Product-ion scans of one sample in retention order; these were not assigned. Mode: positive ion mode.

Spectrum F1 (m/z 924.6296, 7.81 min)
mz: 283.2681, 415.1772, 709.7364, 921.2112, 921.5177, 922.0187, 922.5713, 922.6411, 923.0052, 924.6303
RelativeIntensity: 3, 4, 3, 3, 4, 13, 4, 5, 3, 100

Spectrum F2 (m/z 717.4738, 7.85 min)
mz: 177.1016, 252.1697, 393.1558, 556.3730, 659.4684, 660.4647, 713.5020, 714.4404, 715.4964, 717.4744
RelativeIntensity: 6, 6, 7, 6, 18, 8, 9, 10, 8, 100

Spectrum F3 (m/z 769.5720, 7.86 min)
mz: 177.1116, 245.2109, 311.2946, 312.2938, 357.2237, 482.8199, 663.2313, 680.3754, 767.4449, 769.5724
RelativeIntensity: 5, 5, 100, 12, 5, 5, 5, 5, 8, 12

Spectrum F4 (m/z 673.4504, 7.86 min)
mz: 311.2870, 327.2215, 615.4488, 634.0217, 657.0076, 670.4636, 671.4201, 671.4713, 671.9121, 673.4489
RelativeIntensity: 7, 6, 7, 6, 10, 10, 11, 9, 8, 100

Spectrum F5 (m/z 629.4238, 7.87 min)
mz: 133.0807, 231.0778, 299.2844, 309.2767, 346.1525, 363.1679, 625.9158, 627.3156, 627.4366, 629.4220
RelativeIntensity: 6, 6, 9, 7, 6, 11, 7, 8, 9, 100

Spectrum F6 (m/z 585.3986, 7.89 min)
mz: 135.0069, 161.1263, 217.1069, 238.1467, 306.9446, 319.1366, 583.3707, 583.4162, 583.7146, 585.4020
RelativeIntensity: 4, 6, 4, 4, 4, 12, 4, 10, 4, 100

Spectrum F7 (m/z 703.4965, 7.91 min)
mz: 419.2146, 703.4969
RelativeIntensity: 1, 100

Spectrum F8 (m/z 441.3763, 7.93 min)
mz: 149.0972, 175.1427, 177.1602, 189.1624, 191.1786, 233.1801, 235.1686, 287.2389, 423.3691, 441.3731
RelativeIntensity: 7, 3, 6, 3, 8, 4, 4, 8, 6, 100

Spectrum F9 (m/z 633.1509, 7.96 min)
mz: 194.0936, 311.2996, 341.3249, 359.0378, 371.1044, 372.1067, 629.4591, 631.4175, 631.4733, 633.1498
RelativeIntensity: 5, 24, 4, 4, 4, 4, 5, 11, 5, 100

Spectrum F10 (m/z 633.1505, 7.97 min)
mz: 144.0713, 232.1363, 276.1532, 301.0641, 311.2977, 312.3050, 356.0714, 629.4690, 630.8724, 633.1483
RelativeIntensity: 7, 7, 20, 12, 21, 7, 7, 6, 6, 100

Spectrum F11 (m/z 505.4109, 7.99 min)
mz: 133.0842, 175.1044, 281.1481, 311.2947, 312.2980, 315.0047, 457.3217, 462.7790, 503.2798, 503.3111
RelativeIntensity: 5, 6, 7, 100, 38, 5, 4, 7, 7, 19

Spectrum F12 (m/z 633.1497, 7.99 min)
mz: 133.0859, 169.0553, 197.1127, 311.3037, 448.1101, 629.4176, 630.4358, 631.4177, 631.4711, 633.1511
RelativeIntensity: 8, 9, 7, 12, 8, 7, 11, 14, 14, 100

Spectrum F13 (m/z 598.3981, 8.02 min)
mz: 133.0870, 177.1134, 314.7454, 320.1839, 455.3705, 461.2645, 582.4724, 596.3822, 596.4341, 598.4009
RelativeIntensity: 7, 6, 7, 6, 7, 7, 8, 6, 15, 100

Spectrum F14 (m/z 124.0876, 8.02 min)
mz: 115.9642, 124.0871
RelativeIntensity: 5, 100

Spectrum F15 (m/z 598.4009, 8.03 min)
mz: 109.0812, 124.0752, 177.1250, 184.1300, 189.1385, 357.0517, 373.1938, 504.3019, 536.9781, 598.3948
RelativeIntensity: 8, 6, 8, 7, 7, 7, 10, 8, 7, 100

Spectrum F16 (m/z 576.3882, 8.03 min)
mz: 89.0601, 199.1131, 349.0781, 528.4494, 535.2598, 572.4236, 573.4262, 573.9026, 574.3867, 576.3852
RelativeIntensity: 14, 11, 9, 13, 10, 15, 18, 9, 10, 100

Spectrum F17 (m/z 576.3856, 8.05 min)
mz: 121.0652, 190.0943, 224.0410, 259.1167, 320.1886, 336.8456, 337.3187, 569.7405, 573.4186, 576.3782
RelativeIntensity: 10, 7, 7, 7, 8, 8, 14, 9, 7, 100

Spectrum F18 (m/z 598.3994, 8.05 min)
mz: 113.1313, 133.0808, 137.1290, 181.9493, 254.1447, 402.0092, 526.2908, 568.6968, 584.2167, 598.3969
RelativeIntensity: 10, 10, 9, 7, 8, 10, 10, 10, 8, 100

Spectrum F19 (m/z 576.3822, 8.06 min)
mz: 87.0420, 155.0962, 177.1137, 188.1034, 233.9862, 376.8701, 461.3178, 573.4084, 574.4399, 576.3812
RelativeIntensity: 5, 7, 11, 6, 6, 6, 5, 11, 12, 100

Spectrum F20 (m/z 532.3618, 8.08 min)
mz: 107.0820, 178.1104, 188.1042, 197.8891, 287.0154, 365.2591, 491.3486, 513.3695, 515.0057, 532.3539
RelativeIntensity: 11, 6, 10, 7, 6, 8, 6, 7, 6, 100

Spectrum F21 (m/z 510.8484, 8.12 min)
mz: 134.0923, 197.2269, 207.1094, 211.0931, 309.1571, 312.1008, 448.3280, 467.3488, 489.0224, 510.8446
RelativeIntensity: 18, 17, 21, 21, 21, 19, 18, 36, 14, 100

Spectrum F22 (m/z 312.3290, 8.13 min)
mz: 75.0245, 101.0628, 123.1182, 144.1309, 157.1140, 166.9758, 179.1373, 211.0006, 259.0741, 312.3295
RelativeIntensity: 8, 7, 8, 6, 7, 8, 8, 6, 6, 100

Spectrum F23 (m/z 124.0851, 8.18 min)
mz: 83.0530, 84.0552, 124.0858
RelativeIntensity: 4, 3, 100

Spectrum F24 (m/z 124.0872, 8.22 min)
mz: 123.0922, 123.9638, 124.0422, 124.0864
RelativeIntensity: 10, 3, 3, 100

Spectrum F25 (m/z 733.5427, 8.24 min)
mz: 195.1053, 308.8253, 309.2174, 394.3224, 648.0355, 729.9507, 729.9832, 731.4422, 731.4888, 733.5486
RelativeIntensity: 8, 8, 9, 7, 7, 6, 6, 10, 22, 100

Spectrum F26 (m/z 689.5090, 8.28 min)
mz: 156.9880, 227.1227, 235.1222, 383.0033, 520.7791, 617.3154, 686.4629, 686.9305, 687.5125, 687.9561
RelativeIntensity: 62, 84, 51, 73, 53, 58, 100, 58, 51, 71

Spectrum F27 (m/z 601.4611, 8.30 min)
mz: 107.9640, 184.8854, 224.9193, 268.8219, 334.9720, 356.9842, 384.7859, 410.9760, 599.4080, 601.4658
RelativeIntensity: 7, 9, 7, 7, 6, 6, 10, 6, 8, 100

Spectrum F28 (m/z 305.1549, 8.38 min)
mz: 135.1149, 138.9023, 139.9894, 141.9897, 186.0766, 263.7543, 294.1779, 305.1570
RelativeIntensity: 4, 4, 4, 3, 3, 4, 5, 100

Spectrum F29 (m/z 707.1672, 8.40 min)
mz: 81.0271, 83.0948, 140.0702, 224.0648, 256.0096, 373.1033, 431.0916, 543.0327, 705.5328, 707.1698
RelativeIntensity: 5, 5, 5, 10, 5, 8, 5, 8, 6, 100

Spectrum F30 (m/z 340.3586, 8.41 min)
mz: 80.9455, 89.0802, 111.0844, 135.0064, 184.8956, 250.1690, 303.2991, 321.3231, 338.3446, 340.3589
RelativeIntensity: 8, 10, 7, 7, 9, 7, 8, 9, 16, 100

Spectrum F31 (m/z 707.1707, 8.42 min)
mz: 225.0542, 268.9807, 350.8774, 371.1081, 372.1053, 429.0896, 539.4028, 703.4679, 705.5109, 707.1701
RelativeIntensity: 3, 3, 3, 4, 4, 3, 3, 3, 3, 100

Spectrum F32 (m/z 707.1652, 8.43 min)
mz: 167.0549, 223.0640, 231.1764, 299.0605, 371.1639, 404.9768, 448.1102, 703.4981, 705.4719, 707.1689
RelativeIntensity: 6, 11, 4, 5, 4, 4, 4, 4, 5, 100

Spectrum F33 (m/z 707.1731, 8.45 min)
mz: 186.8953, 201.0931, 217.1022, 225.0542, 285.0098, 371.1027, 401.3944, 430.1220, 672.0911, 707.1654
RelativeIntensity: 5, 5, 5, 5, 8, 6, 5, 6, 5, 100

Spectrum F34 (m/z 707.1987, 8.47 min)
mz: 120.9877, 159.1213, 226.0638, 369.3450, 534.8877, 534.9695, 643.4603, 690.2544, 703.4404, 705.5275
RelativeIntensity: 55, 80, 57, 100, 61, 57, 68, 61, 68, 73

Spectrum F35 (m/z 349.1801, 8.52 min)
mz: 175.1386, 199.1070, 209.0748, 258.1436, 333.2167, 347.1667, 347.3431, 349.1853
RelativeIntensity: 6, 5, 4, 4, 5, 8, 4, 100

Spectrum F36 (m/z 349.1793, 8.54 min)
mz: 139.0350, 151.1122, 172.1474, 234.1167, 237.0518, 238.1298, 308.0963, 331.1456, 347.1613, 349.1837
RelativeIntensity: 6, 9, 8, 7, 6, 9, 8, 6, 5, 100

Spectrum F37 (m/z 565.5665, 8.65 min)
mz: 121.0610, 215.1450, 282.2796, 282.9683, 283.2817, 299.3030, 310.3118, 327.3341, 328.3391, 565.5699
RelativeIntensity: 10, 10, 59, 11, 13, 21, 79, 14, 10, 100

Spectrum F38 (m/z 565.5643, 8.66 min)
mz: 281.2928, 282.2831, 299.3029, 309.3240, 310.3102, 311.3133, 322.2180, 327.3419, 563.4025, 565.5696
RelativeIntensity: 11, 45, 36, 7, 49, 31, 10, 30, 14, 100

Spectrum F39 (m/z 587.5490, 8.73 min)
mz: 80.9474, 82.9447, 279.9609, 286.2319, 352.7876, 369.7920, 381.2370, 455.1743, 585.4781, 587.5524
RelativeIntensity: 17, 7, 5, 6, 5, 5, 5, 6, 9, 100

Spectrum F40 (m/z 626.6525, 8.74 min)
mz: 190.9004, 247.9353, 248.9151, 267.9359, 274.9366, 394.9772, 541.0133, 623.0320, 624.0359, 625.0382
RelativeIntensity: 11, 8, 5, 5, 5, 6, 10, 100, 43, 9

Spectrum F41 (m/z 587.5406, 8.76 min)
mz: 80.9479, 82.9426, 169.9576, 206.1748, 269.8733, 293.2375, 351.0513, 526.9518, 558.0223, 571.1271
RelativeIntensity: 100, 52, 47, 52, 43, 43, 41, 50, 57, 45

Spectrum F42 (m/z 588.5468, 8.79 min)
mz: 80.9477, 107.9677, 165.1243, 192.0793, 193.1224, 208.9058, 249.8584, 310.3112, 352.9358, 586.4805
RelativeIntensity: 73, 67, 85, 97, 91, 94, 67, 73, 100, 79

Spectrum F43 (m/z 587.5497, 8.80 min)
mz: 125.0946, 251.0417, 260.0209, 269.1366, 284.8159, 353.8011, 531.2451, 585.0660, 585.2863, 587.5534
RelativeIntensity: 6, 6, 8, 7, 5, 7, 6, 5, 6, 100

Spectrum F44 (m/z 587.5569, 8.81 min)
mz: 85.0637, 115.0828, 137.0598, 248.8625, 417.0022, 418.2863, 419.1216, 447.0485, 585.0727, 587.5521
RelativeIntensity: 7, 5, 8, 6, 6, 8, 12, 6, 6, 100

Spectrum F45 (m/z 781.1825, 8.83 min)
mz: 225.0416, 299.0617, 300.0630, 301.0657, 302.7834, 371.1089, 373.1091, 522.9151, 778.4090, 781.1838
RelativeIntensity: 17, 29, 10, 21, 11, 17, 12, 10, 12, 100

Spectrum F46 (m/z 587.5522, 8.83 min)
mz: 84.0438, 181.0849, 196.9107, 202.0804, 251.0917, 251.1157, 327.1519, 419.1331, 427.7939, 587.5496
RelativeIntensity: 5, 7, 9, 7, 5, 7, 7, 5, 10, 100

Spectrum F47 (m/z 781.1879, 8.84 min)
mz: 283.0541, 356.0696, 372.0958, 374.2352, 415.0515, 445.1198, 486.7048, 571.0486, 754.2863, 781.1893
RelativeIntensity: 6, 7, 9, 7, 6, 11, 6, 12, 7, 100

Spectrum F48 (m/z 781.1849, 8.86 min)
mz: 80.9524, 190.9110, 301.0707, 305.0190, 372.0981, 417.1272, 465.6914, 646.4748, 778.4630, 781.1871
RelativeIntensity: 6, 7, 6, 5, 8, 6, 7, 6, 6, 100

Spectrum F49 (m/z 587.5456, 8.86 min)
mz: 80.9450, 82.9457, 135.1203, 198.1839, 242.8483, 248.8572, 395.3750, 475.1805, 585.5475, 587.5519
RelativeIntensity: 9, 6, 7, 6, 7, 10, 8, 16, 6, 100

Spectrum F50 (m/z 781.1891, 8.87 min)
mz: 217.1051, 297.0883, 309.1848, 357.0529, 360.0264, 361.0334, 372.1039, 385.2921, 551.1982, 781.1927
RelativeIntensity: 7, 8, 9, 10, 9, 10, 8, 8, 7, 100

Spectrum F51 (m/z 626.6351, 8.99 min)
mz: 190.9025, 204.9689, 208.9085, 311.9416, 393.9694, 541.0073, 622.0212, 623.0312, 624.0341, 625.0448
RelativeIntensity: 13, 4, 5, 4, 5, 13, 6, 100, 34, 5

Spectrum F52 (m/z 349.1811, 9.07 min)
mz: 137.0969, 347.1661, 347.2817, 349.1822
RelativeIntensity: 5, 15, 4, 100

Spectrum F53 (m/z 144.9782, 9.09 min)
mz: 76.9331, 85.0365, 121.9655, 126.0528, 131.9586, 144.9758
RelativeIntensity: 6, 7, 100, 5, 22, 18

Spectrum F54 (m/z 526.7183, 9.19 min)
mz: 83.0245, 171.0304, 190.9030, 191.9049, 206.9097, 208.9195, 231.9188, 329.1823, 358.1720, 524.9598
RelativeIntensity: 6, 9, 100, 13, 6, 7, 7, 6, 8, 6

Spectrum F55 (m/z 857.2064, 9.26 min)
mz: 153.0681, 190.9005, 258.9027, 359.8134, 372.1142, 474.3415, 517.7142, 526.7234, 855.2055, 857.2061
RelativeIntensity: 10, 23, 15, 20, 11, 11, 11, 20, 100, 98

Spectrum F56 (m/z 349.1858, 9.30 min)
mz: 180.8708, 236.0961, 331.1909, 347.1313, 347.1773, 347.2110, 349.1825
RelativeIntensity: 3, 3, 3, 5, 4, 3, 100

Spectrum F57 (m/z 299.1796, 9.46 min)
mz: 153.1087, 188.0878, 254.0935, 256.2611, 281.1988, 283.1673, 297.2427
RelativeIntensity: 53, 46, 28, 42, 35, 44, 100

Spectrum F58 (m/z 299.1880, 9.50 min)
mz: 169.0747, 252.1819, 270.0214, 283.1864, 297.1990
RelativeIntensity: 74, 68, 61, 100, 84

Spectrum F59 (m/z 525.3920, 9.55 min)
mz: 109.0354, 190.0605, 190.9039, 191.0277, 208.9092, 359.8630, 485.8192, 523.3640, 523.5912, 525.3875
RelativeIntensity: 6, 5, 100, 5, 22, 5, 6, 8, 8, 37

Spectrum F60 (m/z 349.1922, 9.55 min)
mz: 137.0959, 149.0768, 250.1121, 292.1543, 333.0919, 347.1346
RelativeIntensity: 96, 96, 75, 79, 100, 92

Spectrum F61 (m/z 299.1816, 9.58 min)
mz: 253.1823, 269.0778, 269.1475, 283.1736, 299.1831
RelativeIntensity: 10, 5, 4, 8, 100

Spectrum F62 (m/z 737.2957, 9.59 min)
mz: 80.9566, 168.0267, 190.9139, 351.1801, 457.2612, 530.8189, 569.3795, 570.3873, 571.3843, 661.5085
RelativeIntensity: 10, 8, 9, 8, 27, 8, 100, 40, 18, 9

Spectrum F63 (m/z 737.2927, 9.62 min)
mz: 232.9117, 249.1458, 259.0005, 268.9219, 457.2580, 499.2074, 569.1004, 569.3834, 570.3841, 571.3732
RelativeIntensity: 8, 7, 8, 9, 13, 9, 8, 100, 30, 14

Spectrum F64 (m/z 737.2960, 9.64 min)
mz: 143.0044, 227.1074, 270.9664, 308.9430, 400.0244, 491.3509, 566.8197, 569.2904, 569.3893, 570.3903
RelativeIntensity: 8, 8, 10, 8, 9, 11, 9, 11, 100, 14

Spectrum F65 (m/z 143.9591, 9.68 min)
mz: 108.9408, 114.9562, 116.9714, 121.9652, 123.9363, 131.9622
RelativeIntensity: 5, 3, 4, 100, 5, 16

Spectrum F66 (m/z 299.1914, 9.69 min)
mz: 82.9445, 90.9772, 117.0694, 129.0551, 152.1182, 157.0726, 189.0149, 258.1344, 280.1218, 284.1754
RelativeIntensity: 73, 88, 88, 65, 69, 100, 92, 85, 62, 62

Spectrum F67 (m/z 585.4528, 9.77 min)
mz: 80.9468, 82.9472, 141.0858, 180.8772, 248.8580, 250.8607, 345.1960, 416.7826, 548.9117, 585.4489
RelativeIntensity: 12, 11, 5, 5, 7, 7, 5, 6, 5, 100

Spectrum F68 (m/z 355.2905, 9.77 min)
mz: 89.0665, 120.9822, 140.0395, 169.0614, 190.9028, 237.0261, 293.1708, 339.1903, 353.1467, 353.2764
RelativeIntensity: 68, 90, 74, 100, 84, 84, 65, 65, 74, 94

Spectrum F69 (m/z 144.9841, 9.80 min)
mz: 102.1018, 116.9507, 121.9031, 121.9657, 131.9611, 144.9839
RelativeIntensity: 4, 4, 6, 100, 19, 45

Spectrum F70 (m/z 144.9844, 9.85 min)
mz: 114.9579, 117.9934, 121.9656, 122.9692, 123.9620, 131.9622, 132.9662, 133.9718, 144.9812
RelativeIntensity: 2, 3, 100, 6, 6, 17, 3, 3, 47

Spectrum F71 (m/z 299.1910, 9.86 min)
mz: 90.9764, 114.9522, 127.9974, 132.9875, 133.0753, 152.9677, 297.1744
RelativeIntensity: 100, 32, 70, 34, 42, 34, 36

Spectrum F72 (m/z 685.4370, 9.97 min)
mz: 82.9462, 110.0821, 117.0937, 189.0579, 234.9751, 318.0672, 645.0485, 647.0264, 683.5303, 685.4415
RelativeIntensity: 5, 5, 13, 8, 6, 7, 7, 6, 6, 100

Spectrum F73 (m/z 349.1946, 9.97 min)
mz: 188.9550, 293.1383, 323.0684, 344.9205, 347.1385, 347.1607, 347.2110
RelativeIntensity: 72, 86, 58, 44, 67, 100, 89

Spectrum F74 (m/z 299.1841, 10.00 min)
mz: 89.0631, 132.0576, 138.9046, 184.8897, 189.0510, 296.8391, 299.1823
RelativeIntensity: 11, 5, 8, 18, 9, 7, 100

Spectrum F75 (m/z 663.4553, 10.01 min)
mz: 327.0706, 383.1408, 439.2048, 440.2148, 495.2660, 496.2610, 551.3334, 552.3385, 607.3965, 663.4582
RelativeIntensity: 24, 15, 22, 17, 74, 19, 34, 22, 29, 100

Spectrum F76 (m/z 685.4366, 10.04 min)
mz: 685.4360
RelativeIntensity: 100

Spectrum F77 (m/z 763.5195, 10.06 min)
mz: 101.0714, 102.0741, 265.1576, 293.1874, 344.9249, 501.0284, 569.1342, 614.9719, 708.9198, 761.9185
RelativeIntensity: 100, 15, 7, 7, 7, 6, 8, 7, 7, 6

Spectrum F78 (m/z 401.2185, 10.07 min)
mz: 191.1449, 196.0093, 214.9212, 278.0759, 344.6634, 352.6740, 353.1812, 353.6779, 389.7026, 399.3083
RelativeIntensity: 13, 13, 12, 17, 14, 15, 12, 30, 17, 100

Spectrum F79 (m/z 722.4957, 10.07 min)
mz: 439.2102, 495.2695, 551.3324, 552.3297, 607.3929, 663.4598, 664.4520, 685.3480, 685.4352, 686.4439
RelativeIntensity: 6, 11, 8, 4, 8, 16, 4, 4, 100, 31

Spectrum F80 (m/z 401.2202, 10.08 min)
mz: 115.9630, 352.6804, 353.1783, 353.6813, 354.1806, 357.9950, 378.0007, 379.0055, 389.7084, 399.3065
RelativeIntensity: 18, 70, 40, 35, 19, 18, 33, 26, 19, 100

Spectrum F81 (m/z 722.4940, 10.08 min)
mz: 495.2636, 551.3242, 607.3856, 663.4529, 664.4551, 685.4358, 686.4392
RelativeIntensity: 7, 4, 5, 15, 6, 100, 26

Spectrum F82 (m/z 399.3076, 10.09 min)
mz: 131.9664, 132.0942, 147.0135, 152.9911, 348.9959, 352.6760, 355.1149, 358.9959, 397.1840, 399.3123
RelativeIntensity: 10, 9, 8, 8, 11, 13, 11, 17, 14, 100

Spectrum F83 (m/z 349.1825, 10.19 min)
mz: 161.1238, 184.8936, 210.0987, 222.9737, 236.9175, 347.0268, 347.1283, 347.1696, 349.1837
RelativeIntensity: 3, 2, 2, 2, 3, 2, 2, 9, 100

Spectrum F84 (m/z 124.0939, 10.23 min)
mz: 83.0580, 84.0531, 105.9541, 107.0602, 115.9636
RelativeIntensity: 100, 59, 75, 78, 69

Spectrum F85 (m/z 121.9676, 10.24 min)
mz: 98.9531, 121.9672
RelativeIntensity: 14, 100

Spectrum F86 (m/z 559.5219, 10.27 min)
mz: 97.1081, 107.9657, 123.0570, 217.1064, 226.9523, 329.1732, 447.2846, 469.2461, 557.4032, 559.5159
RelativeIntensity: 4, 5, 6, 5, 4, 5, 5, 5, 6, 100

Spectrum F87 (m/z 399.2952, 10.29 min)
mz: 111.0697, 115.9646, 117.9591, 135.9643, 231.9068, 261.0908, 287.0791, 325.0206, 377.9927, 387.0035
RelativeIntensity: 67, 100, 56, 63, 74, 76, 56, 61, 98, 67

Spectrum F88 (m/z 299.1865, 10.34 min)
mz: 132.9798, 165.0185, 175.0089, 180.0249, 187.0398, 253.1771, 297.2096, 299.1823
RelativeIntensity: 4, 5, 4, 8, 5, 9, 6, 100

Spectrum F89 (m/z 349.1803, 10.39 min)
mz: 114.0561, 128.1523, 134.9731, 175.0372, 181.0813, 222.9296, 283.1615, 347.0020, 347.1774, 349.1839
RelativeIntensity: 4, 4, 4, 4, 5, 4, 4, 6, 9, 100

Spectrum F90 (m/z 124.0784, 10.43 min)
mz: 83.0473
RelativeIntensity: 100

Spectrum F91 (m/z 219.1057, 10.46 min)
mz: 82.9413, 86.0980, 145.0731, 166.1312, 176.9616, 194.9513, 217.0765, 217.1047, 219.1083
RelativeIntensity: 16, 20, 13, 11, 13, 11, 15, 100, 53
